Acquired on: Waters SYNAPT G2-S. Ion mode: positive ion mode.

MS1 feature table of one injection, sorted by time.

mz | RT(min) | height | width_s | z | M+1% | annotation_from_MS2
337.253 | 6.72 | 2.2e5 | 21 | 1 | 23 |
536.243 | 6.72 | 1.1e5 | 21 | 1 | 27 |
595.348 | 6.72 | 1.1e5 | 17 | 1 | 34 |
554.254 | 6.72 | 1.0e5 | 21 | 1 | 28 |
319.242 | 6.72 | 6.0e4 | 21 | 1 | 24 |
681.377 | 6.72 | 5.9e4 | 12 | 1 | 42 |
103.055 | 6.72 | 3.2e4 | 17 | - | - |
180.102 | 6.72 | 2.9e4 | 17 | - | - |
498.287 | 6.72 | 2.7e4 | 21 | 1 | 34 |
209.133 | 6.72 | 2.6e4 | 21 | - | - |
179.068 | 6.72 | 2.6e4 | 17 | - | - |
555.307 | 6.72 | 1.9e4 | 30 | 1 | 34 |
553.294 | 6.72 | 1.8e4 | 26 | 1 | 38 |
613.282 | 6.72 | 1.3e4 | 17 | - | - |
303.170 | 6.72 | 1.3e4 | 17 | - | - |
166.087 | 6.72 | 1.1e4 | 17 | - | - |
533.324 | 6.72 | 1.1e4 | 17 | - | - |
411.229 | 6.72 | 1.0e4 | 17 | - | - |
516.298 | 6.72 | 1.0e4 | 17 | - | - |
470.265 | 6.72 | 1.0e4 | 17 | 1 | 34 |
126.023 | 6.72 | 9.6e3 | 21 | - | - |
442.295 | 6.72 | 9.4e3 | 21 | - | - |
255.065 | 6.78 | 4.9e4 | 14 | - | - |
431.097 | 6.78 | 4.7e4 | 14 | - | - |
633.304 | 6.78 | 1.2e4 | 17 | 1 | 40 |
188.071 | 6.87 | 2.0e5 | 17 | 1 | 11 |
146.061 | 6.87 | 1.3e5 | 14 | 1 | 8 |
382.180 | 6.87 | 8.1e4 | 21 | 1 | 18 |
338.190 | 6.87 | 4.9e4 | 21 | 1 | 18 |
118.066 | 6.87 | 4.6e4 | 22 | 1 | 8 |
144.081 | 6.87 | 4.1e4 | 17 | - | - |
170.061 | 6.87 | 1.6e4 | 14 | - | - |
633.254 | 6.87 | 1.3e4 | 17 | - | - |
185.098 | 6.87 | 1.1e4 | 26 | 1 | 15 |
159.092 | 6.87 | 1.0e4 | 14 | - | - |
104.108 | 6.87 | 9.4e3 | 14 | - | - |
158.118 | 6.93 | 5.6e5 | 17 | 1 | 8 |
456.331 | 6.93 | 1.4e4 | 30 | 1 | 29 |
196.074 | 7.01 | 1.1e5 | 16 | - | - |
278.132 | 7.01 | 9.7e4 | 16 | 1 | 16 |
420.135 | 7.01 | 7.4e4 | 21 | 1 | 18 |
153.041 | 7.01 | 6.4e4 | 17 | - | - |
612.367 | 7.01 | 3.4e4 | 21 | 1 | 35 |
136.015 | 7.01 | 2.2e4 | 12 | - | - |
322.122 | 7.01 | 1.8e4 | 16 | 1 | 25 |
404.161 | 7.01 | 1.8e4 | 26 | 1 | 23 |
219.059 | 7.01 | 1.2e4 | 16 | - | - |
246.182 | 7.07 | 7.3e5 | 17 | 1 | 11 |
307.044 | 7.07 | 4.8e5 | 17 | 1 | 10 |
360.078 | 7.07 | 9.3e4 | 12 | 1 | 15 |
650.323 | 7.07 | 7.4e4 | 12 | - | - |
291.070 | 7.07 | 4.3e4 | 21 | - | - |
175.002 | 7.07 | 2.7e4 | 17 | - | - |
100.076 | 7.07 | 2.4e4 | 21 | - | - |
266.161 | 7.07 | 2.2e4 | 21 | 1 | 13 |
159.028 | 7.07 | 2.1e4 | 26 | - | - |
273.010 | 7.07 | 1.5e4 | 12 | - | - |
284.137 | 7.07 | 1.3e4 | 21 | 1 | 14 |
244.079 | 7.13 | 7.5e4 | 16 | - | - |
138.055 | 7.13 | 1.7e4 | 12 | - | - |
159.114 | 7.13 | 1.7e4 | 12 | - | - |
276.181 | 7.13 | 1.4e4 | 16 | - | - |
593.333 | 7.22 | 3.7e5 | 17 | 1 | 34 |
355.263 | 7.22 | 1.3e5 | 17 | 1 | 22 |
591.317 | 7.22 | 8.2e4 | 17 | 1 | 33 |
430.316 | 7.22 | 4.0e4 | 21 | 1 | 26 |
373.273 | 7.22 | 2.4e4 | 17 | - | - |
167.082 | 7.22 | 2.2e4 | 21 | 1 | 9 |
631.288 | 7.22 | 1.6e4 | 21 | - | - |
615.314 | 7.22 | 9.6e3 | 21 | - | - |
144.103 | 7.28 | 5.7e5 | 17 | - | - |
182.058 | 7.28 | 1.6e5 | 17 | 1 | 7 |
166.084 | 7.28 | 7.3e4 | 17 | - | - |
152.057 | 7.36 | 9.1e4 | 13 | - | - |
118.087 | 7.42 | 6.4e5 | 17 | 1 | 5 |
156.043 | 7.42 | 2.4e5 | 17 | - | - |
140.069 | 7.42 | 1.9e5 | 17 | 1 | 5 |
218.139 | 7.42 | 3.2e4 | 17 | - | - |
112.053 | 7.42 | 2.1e4 | 12 | - | - |
158.041 | 7.42 | 1.5e4 | 12 | - | - |
357.278 | 7.56 | 5.2e4 | 21 | 1 | 24 |
577.334 | 7.56 | 1.2e4 | 21 | 1 | 17 |
104.108 | 7.70 | 1.4e5 | 17 | 1 | 6 |
229.155 | 7.90 | 1.4e4 | 17 | - | - |
200.122 | 7.90 | 9.5e3 | 17 | - | - |
634.314 | 7.99 | 3.0e4 | 17 | 1 | 41 |
773.075 | 8.05 | 2.3e4 | 12 | - | - |
444.162 | 8.05 | 1.5e4 | 17 | 1 | 20 |
157.098 | 8.05 | 1.3e4 | 12 | - | - |
288.985 | 8.05 | 9.7e3 | 29 | - | - |
120.103 | 8.11 | 3.3e4 | 17 | - | - |
102.092 | 8.11 | 1.5e4 | 21 | - | - |
138.056 | 8.19 | 1.3e5 | 17 | 1 | 7 |
262.165 | 8.19 | 1.1e5 | 17 | 1 | 12 |
204.124 | 8.25 | 2.7e5 | 12 | 1 | 8 |
145.050 | 8.25 | 2.7e4 | 17 | - | - |
201.934 | 8.25 | 1.2e4 | 34 | - | - |
607.288 | 8.25 | 1.1e4 | 17 | 1 | 31 |
609.303 | 8.33 | 2.3e5 | 17 | 1 | 30 |
521.178 | 8.33 | 7.7e4 | 21 | 1 | 23 |
593.329 | 8.33 | 7.5e4 | 17 | 1 | 29 |
136.076 | 8.33 | 5.2e4 | 17 | - | - |
355.263 | 8.33 | 4.6e4 | 17 | 1 | 24 |
119.050 | 8.33 | 4.1e4 | 17 | - | - |
123.045 | 8.33 | 2.9e4 | 17 | - | - |
147.045 | 8.33 | 2.3e4 | 17 | - | - |
165.055 | 8.33 | 1.9e4 | 17 | - | - |
500.248 | 8.33 | 1.9e4 | 17 | 1 | 25 |
401.250 | 8.33 | 1.4e4 | 14 | - | - |
307.190 | 8.33 | 1.2e4 | 17 | - | - |
373.273 | 8.33 | 1.1e4 | 12 | 1 | 24 |
289.180 | 8.33 | 9.3e3 | 17 | - | - |
246.181 | 8.39 | 4.0e4 | 47 | 1 | 14 |
322.187 | 8.39 | 1.2e4 | 12 | - | - |
311.160 | 8.48 | 2.0e5 | 16 | - | - |
126.023 | 8.48 | 4.0e4 | 16 | - | - |
414.002 | 8.48 | 1.8e4 | 21 | - | - |
402.126 | 8.54 | 1.1e5 | 18 | 1 | 18 |
773.076 | 8.54 | 1.0e5 | 18 | 1 | 17 |
276.144 | 8.54 | 1.0e5 | 18 | 1 | 12 |
186.088 | 8.54 | 7.0e4 | 26 | - | - |
258.134 | 8.54 | 4.8e4 | 21 | 1 | 14 |
230.139 | 8.54 | 3.5e4 | 18 | 1 | 22 |
568.208 | 8.54 | 2.3e4 | 18 | - | - |
174.124 | 8.54 | 2.0e4 | 18 | - | - |
316.137 | 8.54 | 1.4e4 | 30 | - | - |
552.237 | 8.54 | 1.3e4 | 18 | 1 | 53 |
332.110 | 8.54 | 1.2e4 | 26 | - | - |
811.031 | 8.54 | 1.1e4 | 21 | - | - |
163.978 | 8.54 | 1.1e4 | 18 | - | - |
789.046 | 8.54 | 9.3e3 | 30 | - | - |
241.080 | 8.54 | 9.3e3 | 26 | - | - |
427.139 | 8.60 | 2.7e5 | 12 | - | - | C16H23N6O6S+
136.062 | 8.60 | 8.5e4 | 25 | - | - |
110.072 | 8.60 | 5.7e4 | 12 | - | - |
156.077 | 8.60 | 2.4e4 | 16 | - | - |
496.339 | 8.60 | 2.0e4 | 35 | 1 | 25 |
144.066 | 8.60 | 2.0e4 | 16 | - | - |
302.219 | 8.60 | 1.4e4 | 12 | - | - |
248.150 | 8.69 | 1.1e6 | 18 | 1 | 10 |
234.149 | 8.69 | 6.8e4 | 12 | - | - |
189.076 | 8.69 | 4.9e4 | 14 | - | - |
348.170 | 8.69 | 3.8e4 | 14 | - | - |
389.132 | 8.69 | 3.4e4 | 18 | - | - |
460.169 | 8.69 | 3.1e4 | 14 | - | - |
455.167 | 8.69 | 2.8e4 | 12 | - | - |
276.090 | 8.69 | 2.5e4 | 18 | - | - |
294.101 | 8.69 | 1.5e4 | 14 | - | - |
407.229 | 8.69 | 1.3e4 | 18 | - | - |
439.193 | 8.69 | 1.3e4 | 16 | - | - |
203.053 | 8.75 | 4.5e4 | 21 | - | - |
379.121 | 8.75 | 3.8e4 | 14 | - | - |
576.236 | 8.75 | 3.4e4 | 21 | 1 | 31 |
201.087 | 8.75 | 2.3e4 | 18 | - | - |
592.210 | 8.75 | 2.2e4 | 26 | 1 | 36 |
395.095 | 8.75 | 2.2e4 | 18 | - | - |
183.077 | 8.75 | 1.7e4 | 18 | - | - |
263.074 | 8.75 | 1.3e4 | 18 | - | - |
560.261 | 8.75 | 1.2e4 | 21 | 1 | 41 |
534.295 | 8.75 | 1.2e4 | 30 | 1 | 20 |
212.105 | 8.75 | 9.9e3 | 21 | - | - |
380.095 | 8.83 | 3.9e5 | 18 | 1 | 11 |
364.121 | 8.83 | 3.0e5 | 18 | 1 | 12 |
610.359 | 8.83 | 1.3e5 | 23 | 1 | 34 |
262.129 | 8.83 | 9.5e4 | 14 | - | - |
795.363 | 8.83 | 9.3e4 | 23 | - | - |
244.118 | 8.83 | 4.9e4 | 21 | - | - |
202.069 | 8.83 | 3.6e4 | 18 | - | - |
608.343 | 8.83 | 2.9e4 | 18 | 1 | 39 |
302.121 | 8.83 | 2.5e4 | 14 | - | - |
375.224 | 8.83 | 2.2e4 | 35 | 1 | 21 |
277.090 | 8.83 | 2.2e4 | 12 | - | - |
308.197 | 8.83 | 2.1e4 | 18 | - | - |
143.032 | 8.83 | 2.0e4 | 25 | - | - |
244.079 | 8.83 | 1.8e4 | 18 | - | - |
342.139 | 8.83 | 1.5e4 | 12 | - | - |
318.095 | 8.83 | 1.2e4 | 14 | - | - |
249.135 | 8.83 | 1.1e4 | 42 | - | - |
157.098 | 8.89 | 4.2e4 | 21 | - | - |
204.134 | 8.89 | 3.7e4 | 21 | - | - |
516.313 | 8.89 | 3.7e4 | 12 | - | - |
326.123 | 8.89 | 2.0e4 | 21 | - | - |
116.071 | 8.89 | 9.3e3 | 26 | - | - |
280.159 | 8.98 | 7.1e4 | 16 | - | - |
324.149 | 8.98 | 2.5e4 | 16 | - | - |
186.107 | 9.04 | 1.5e6 | 17 | 1 | 8 |
230.096 | 9.04 | 6.5e5 | 17 | 1 | 9 | C9H16N3O2S+
457.168 | 9.04 | 4.1e5 | 17 | 1 | 19 |
268.052 | 9.04 | 2.8e5 | 17 | 1 | 9 |
127.033 | 9.04 | 2.5e5 | 17 | - | - |
481.166 | 9.04 | 1.1e5 | 17 | - | - |
495.124 | 9.04 | 9.4e4 | 17 | 1 | 20 |
252.078 | 9.04 | 8.1e4 | 17 | - | - |
184.091 | 9.04 | 6.2e4 | 21 | - | - |
297.145 | 9.04 | 5.1e4 | 12 | - | - |
479.150 | 9.04 | 4.3e4 | 17 | 1 | 22 |
164.989 | 9.04 | 3.8e4 | 21 | - | - |
310.116 | 9.04 | 3.5e4 | 17 | - | - |
326.111 | 9.04 | 3.3e4 | 26 | - | - |
398.095 | 9.04 | 3.2e4 | 17 | - | - |
185.097 | 9.04 | 2.3e4 | 12 | - | - |
180.984 | 9.04 | 1.9e4 | 21 | - | - |
354.105 | 9.04 | 1.3e4 | 17 | - | - |
224.062 | 9.04 | 1.3e4 | 21 | - | - |
176.129 | 9.10 | 8.0e4 | 16 | - | - |
245.161 | 9.10 | 2.9e4 | 12 | - | - |
773.381 | 9.10 | 1.3e4 | 16 | 1 | 44 |
344.207 | 9.19 | 4.7e4 | 14 | - | - |
357.250 | 9.19 | 3.4e4 | 69 | - | - |
288.203 | 9.19 | 3.2e4 | 26 | - | - |
239.114 | 9.19 | 1.2e4 | 18 | - | - |
204.142 | 9.19 | 1.0e4 | 26 | - | - |
758.220 | 9.19 | 1.0e4 | 35 | 1 | 75 |
241.155 | 9.19 | 9.4e3 | 86 | - | - |
160.097 | 9.25 | 7.8e4 | 17 | - | - |
355.263 | 9.25 | 1.6e4 | 21 | 1 | 26 |
100.076 | 9.25 | 1.3e4 | 17 | - | - |
417.245 | 9.33 | 2.3e5 | 17 | - | - | C17H33N6O6+
270.064 | 9.33 | 1.6e5 | 17 | 1 | 8 | C8H16NO7S+
252.054 | 9.33 | 8.7e4 | 25 | 1 | 9 |
143.082 | 9.33 | 3.2e4 | 17 | 1 | 8 |
204.033 | 9.33 | 1.7e4 | 21 | - | - |
138.023 | 9.33 | 1.3e4 | 14 | - | - |
684.203 | 9.33 | 1.1e4 | 30 | 1 | 45 |
203.139 | 9.39 | 1.1e5 | 30 | - | - |
510.195 | 9.39 | 2.1e4 | 17 | - | - |
592.209 | 9.48 | 1.5e4 | 30 | 1 | 33 |
280.010 | 9.48 | 1.1e4 | 12 | - | - |
363.986 | 9.54 | 5.2e5 | 17 | - | - |
243.944 | 9.54 | 1.3e5 | 17 | - | - |
365.984 | 9.54 | 8.5e4 | 17 | - | - |
308.020 | 9.54 | 4.0e4 | 12 | - | - |
290.009 | 9.54 | 3.8e4 | 12 | - | - |
126.023 | 9.54 | 2.5e4 | 21 | - | - |
168.033 | 9.54 | 1.3e4 | 12 | - | - |
234.043 | 9.54 | 1.3e4 | 12 | - | - |
310.019 | 9.54 | 1.1e4 | 17 | - | - |
469.096 | 9.60 | 3.6e5 | 16 | 1 | 15 |
507.052 | 9.60 | 5.0e4 | 12 | 1 | 19 |
137.046 | 9.60 | 9.5e3 | 16 | - | - |
195.978 | 9.68 | 5.6e4 | 14 | - | - |
167.965 | 9.74 | 3.2e4 | 12 | - | - |
401.855 | 9.74 | 1.1e4 | 17 | - | - |
361.920 | 9.83 | 1.9e4 | 17 | - | - |
263.944 | 9.83 | 1.6e4 | 17 | - | - |
557.874 | 9.83 | 1.0e4 | 22 | - | - |
176.876 | 9.89 | 1.1e6 | 30 | 1 | 1 |
136.941 | 9.89 | 1.7e5 | 17 | - | - |
162.113 | 9.89 | 1.1e5 | 14 | - | - |
804.670 | 9.89 | 2.9e4 | 21 | 1 | 26 |
200.069 | 9.89 | 2.1e4 | 17 | - | - |
764.736 | 9.89 | 1.9e4 | 21 | 1 | 18 |
374.827 | 9.89 | 1.9e4 | 17 | - | - |
668.758 | 9.89 | 1.7e4 | 21 | - | - |
290.883 | 9.89 | 1.6e4 | 17 | - | - |
486.837 | 9.89 | 1.2e4 | 21 | - | - |
180.872 | 9.89 | 1.1e4 | 30 | - | - |
332.894 | 9.97 | 1.2e5 | 12 | - | - |
234.917 | 9.97 | 1.2e5 | 17 | - | - |
372.829 | 9.97 | 5.7e4 | 26 | - | - |
528.847 | 9.97 | 5.1e4 | 12 | - | - |
334.892 | 9.97 | 3.4e4 | 12 | - | - |
470.806 | 9.97 | 3.4e4 | 17 | - | - |
568.782 | 9.97 | 2.9e4 | 21 | 1 | 12 |
314.787 | 9.97 | 2.4e4 | 30 | - | - |
236.915 | 9.97 | 2.2e4 | 17 | - | - |
412.764 | 9.97 | 2.0e4 | 21 | - | - |
138.939 | 9.97 | 2.0e4 | 17 | - | - |
530.846 | 9.97 | 1.9e4 | 21 | - | - |
608.717 | 9.97 | 1.9e4 | 17 | 1 | 11 |
510.741 | 9.97 | 1.8e4 | 17 | - | - |
706.694 | 9.97 | 1.6e4 | 17 | - | - |
330.819 | 9.97 | 1.6e4 | 26 | - | - |
370.754 | 9.97 | 1.4e4 | 33 | - | - |
472.804 | 9.97 | 1.4e4 | 17 | - | - |
762.660 | 9.97 | 1.1e4 | 17 | - | - |
526.772 | 9.97 | 1.1e4 | 26 | - | - |
624.749 | 9.97 | 1.1e4 | 17 | - | - |
432.869 | 9.97 | 1.1e4 | 12 | - | - |
708.692 | 9.97 | 1.1e4 | 21 | - | - |
846.602 | 9.97 | 1.1e4 | 12 | 1 | 27 |
428.795 | 9.97 | 1.1e4 | 17 | - | - |
746.629 | 9.97 | 9.8e3 | 12 | - | - |
452.699 | 10.03 | 1.5e4 | 38 | - | - |
378.099 | 10.18 | 2.0e4 | 14 | - | - |
745.419 | 10.24 | 3.8e4 | 12 | - | - |
620.162 | 10.24 | 2.6e4 | 12 | - | - |
136.062 | 10.32 | 7.0e4 | 17 | 1 | 6 |
422.105 | 10.32 | 4.8e4 | 17 | - | - |
222.989 | 10.38 | 1.9e5 | 17 | - | - |
130.050 | 10.38 | 5.2e4 | 17 | - | - |
224.987 | 10.38 | 2.4e4 | 17 | - | - |
276.145 | 10.38 | 1.7e4 | 21 | - | - |
588.190 | 10.47 | 1.8e5 | 16 | 1 | 25 |
334.186 | 10.47 | 7.8e4 | 12 | - | - |
359.204 | 10.47 | 6.9e4 | 12 | - | - |
308.092 | 10.47 | 2.8e4 | 21 | - | - |
179.049 | 10.47 | 1.8e4 | 30 | - | - |
459.147 | 10.47 | 1.5e4 | 12 | - | - |
332.170 | 10.53 | 1.2e5 | 12 | 1 | 15 |
347.085 | 10.53 | 9.4e4 | 17 | 1 | 5 |
110.072 | 10.53 | 8.1e4 | 21 | - | - |
328.090 | 10.53 | 6.1e4 | 12 | - | - |
273.108 | 10.53 | 4.1e4 | 12 | 1 | 14 |
156.077 | 10.53 | 4.0e4 | 21 | - | - | C6H9N3O2 [M+H]+
291.119 | 10.53 | 3.7e4 | 12 | 1 | 14 |
385.041 | 10.53 | 3.3e4 | 17 | - | - |
290.135 | 10.53 | 3.1e4 | 12 | - | - |
296.066 | 10.53 | 3.1e4 | 17 | - | - |
366.047 | 10.53 | 2.9e4 | 12 | - | - |
309.129 | 10.53 | 2.9e4 | 12 | - | - |
264.999 | 10.53 | 2.5e4 | 12 | - | - |
104.108 | 10.53 | 2.4e4 | 17 | - | - |
225.087 | 10.53 | 2.4e4 | 21 | - | - |
147.077 | 10.53 | 2.0e4 | 17 | - | - |
227.043 | 10.53 | 2.0e4 | 17 | - | - |
303.096 | 10.53 | 1.7e4 | 17 | - | - |
208.061 | 10.53 | 1.5e4 | 12 | - | - |
290.160 | 10.59 | 3.2e5 | 12 | 1 | 12 |
146.118 | 10.59 | 1.5e5 | 16 | - | - |
288.144 | 10.59 | 2.8e4 | 12 | - | - |
350.084 | 10.59 | 2.7e4 | 25 | 1 | 13 |
369.249 | 10.59 | 1.9e4 | 38 | 1 | 21 |
217.130 | 10.59 | 1.9e4 | 25 | - | - |
261.928 | 10.59 | 1.3e4 | 16 | - | - |
213.076 | 10.59 | 1.2e4 | 12 | - | - |
526.039 | 10.67 | 3.1e4 | 14 | - | - |
270.064 | 10.67 | 1.7e4 | 14 | - | - |
276.144 | 10.74 | 1.2e6 | 12 | - | - |
288.228 | 10.74 | 1.0e4 | 21 | - | - |
160.134 | 10.82 | 5.6e5 | 17 | - | - |
560.078 | 10.82 | 1.6e5 | 14 | - | - | C15H24N5O14P2+
334.186 | 10.82 | 1.0e5 | 17 | - | - |
236.993 | 10.82 | 7.0e4 | 30 | - | - |
296.066 | 10.88 | 3.7e5 | 21 | 1 | 8 |
348.070 | 10.88 | 3.1e5 | 17 | 1 | 10 |
184.074 | 10.88 | 2.1e5 | 12 | - | - | C5H15NO4P+
136.062 | 10.88 | 7.1e4 | 17 | - | - |
280.093 | 10.88 | 2.0e4 | 21 | - | - |
258.111 | 10.96 | 3.8e6 | 12 | 1 | 8 | C8H21NO6P+
104.108 | 10.96 | 2.1e6 | 16 | 1 | 4 |
442.965 | 10.96 | 1.0e5 | 12 | - | - |
524.057 | 10.96 | 3.8e4 | 16 | - | - |
125.000 | 10.96 | 3.5e4 | 12 | - | - |
240.100 | 10.96 | 2.1e4 | 12 | - | - |
144.066 | 10.96 | 1.9e4 | 21 | - | - |
428.036 | 10.96 | 1.4e4 | 26 | - | - |
381.079 | 11.02 | 8.5e5 | 17 | 1 | 12 |
306.155 | 11.02 | 3.6e5 | 12 | - | - |
365.105 | 11.02 | 1.7e5 | 17 | - | - |
380.095 | 11.02 | 1.0e5 | 17 | - | - |
324.129 | 11.02 | 4.7e4 | 17 | 1 | 15 | C12H22NO9+
290.182 | 11.02 | 4.4e4 | 12 | - | - |
162.077 | 11.02 | 3.5e4 | 17 | - | - |
145.050 | 11.02 | 3.1e4 | 17 | - | - |
342.139 | 11.02 | 2.4e4 | 17 | - | - |
401.123 | 11.02 | 2.3e4 | 12 | - | - |
364.121 | 11.02 | 1.5e4 | 17 | - | - |
127.039 | 11.02 | 1.4e4 | 17 | - | - |
325.113 | 11.02 | 1.1e4 | 17 | - | - |
163.061 | 11.02 | 9.8e3 | 17 | - | - |
350.181 | 11.09 | 2.4e5 | 21 | - | - |
369.213 | 11.09 | 3.1e4 | 21 | 1 | 19 |
361.208 | 11.09 | 2.8e4 | 12 | - | - |
178.073 | 11.09 | 1.2e4 | 16 | - | - |
631.149 | 11.09 | 9.3e3 | 12 | - | - |
344.147 | 11.17 | 1.5e5 | 14 | - | - |
386.026 | 11.17 | 1.4e5 | 14 | - | - |
550.127 | 11.17 | 6.6e4 | 14 | - | - |
357.213 | 11.17 | 3.9e4 | 21 | 1 | 19 |
348.071 | 11.23 | 4.0e6 | 14 | 1 | 11 |
261.145 | 11.23 | 3.1e6 | 14 | 1 | 10 |
136.063 | 11.23 | 1.7e6 | 14 | 1 | 5 |
370.052 | 11.23 | 8.2e4 | 18 | - | - | C10H14N5NaO7P+
442.965 | 11.23 | 5.2e4 | 21 | - | - |
250.093 | 11.23 | 1.6e4 | 18 | - | - |
195.003 | 11.32 | 1.4e5 | 23 | - | - |
405.009 | 11.32 | 1.3e4 | 21 | - | - |
176.994 | 11.32 | 1.1e4 | 26 | - | - |
347.025 | 11.38 | 2.7e5 | 14 | - | - |
365.105 | 11.38 | 1.5e5 | 35 | 1 | 12 |
164.931 | 11.38 | 7.5e4 | 12 | - | - |
392.034 | 11.38 | 1.4e4 | 18 | - | - |
260.172 | 11.46 | 4.9e4 | 16 | - | - |
305.084 | 11.46 | 1.0e4 | 44 | - | - |
128.954 | 11.52 | 4.2e5 | 17 | - | - |
104.993 | 11.52 | 1.4e5 | 17 | - | - |
316.921 | 11.52 | 1.0e5 | 21 | - | - |
186.996 | 11.52 | 9.3e4 | 17 | - | - |
186.912 | 11.52 | 5.9e4 | 17 | - | - |
268.999 | 11.52 | 4.8e4 | 12 | - | - |
234.918 | 11.52 | 4.5e4 | 21 | - | - |
256.980 | 11.52 | 4.1e4 | 17 | - | - |
274.910 | 11.52 | 4.1e4 | 26 | - | - |
644.932 | 11.52 | 3.0e4 | 17 | - | - |
142.949 | 11.52 | 3.0e4 | 17 | - | - |
340.882 | 11.52 | 3.0e4 | 26 | - | - |
268.915 | 11.52 | 2.8e4 | 17 | - | - |
480.926 | 11.52 | 2.7e4 | 26 | - | - |
562.929 | 11.52 | 2.7e4 | 17 | - | - |
